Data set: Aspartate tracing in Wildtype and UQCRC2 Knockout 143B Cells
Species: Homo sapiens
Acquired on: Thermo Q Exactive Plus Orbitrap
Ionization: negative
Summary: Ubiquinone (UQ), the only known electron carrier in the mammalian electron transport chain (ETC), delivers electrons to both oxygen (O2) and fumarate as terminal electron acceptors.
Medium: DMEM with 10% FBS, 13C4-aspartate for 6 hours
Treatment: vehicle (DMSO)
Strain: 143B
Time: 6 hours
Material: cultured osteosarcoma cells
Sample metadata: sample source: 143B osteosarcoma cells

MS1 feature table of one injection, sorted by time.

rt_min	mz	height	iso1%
0.11	178.086	2.3e4	-
0.13	144.110	1.8e5	-
0.16	120.044	3.2e4	-
0.16	113.034	2.6e4	-
0.16	167.836	2.3e4	-
0.23	82.040	3.4e4	-
0.23	150.055	2.8e4	-
0.23	157.057	2.7e4	-
0.23	113.096	2.5e4	-
0.23	77.968	2.4e4	-
0.25	170.089	2.7e4	-
0.28	91.029	5.1e4	-
0.28	93.036	3.9e4	-
0.28	178.902	3.4e4	-
0.28	140.034	2.9e4	-
0.28	136.050	2.7e4	-
0.28	167.053	2.3e4	-
0.30	107.035	1.7e5	-
0.30	127.075	1.6e5	-
0.30	158.128	4.4e4	-
0.30	150.066	2.8e4	-
0.30	133.086	2.5e4	-
0.30	138.065	2.4e4	-
0.30	197.081	2.3e4	-
0.33	150.091	3.1e4	-
0.33	112.998	2.7e4	-
0.33	186.121	2.3e4	-
0.35	125.899	3.1e4	-
0.35	144.073	3.0e4	-
0.35	118.925	2.8e4	-
0.38	108.020	4.6e4	-
0.38	157.131	4.0e4	-
0.40	157.115	9.2e4	-
0.40	156.138	3.1e4	-
0.40	193.086	2.5e4	-
0.40	169.049	2.3e4	-
0.42	127.075	1.5e5	-
0.42	186.084	2.7e4	-
0.45	132.055	1.8e5	-
0.45	91.029	1.1e5	-
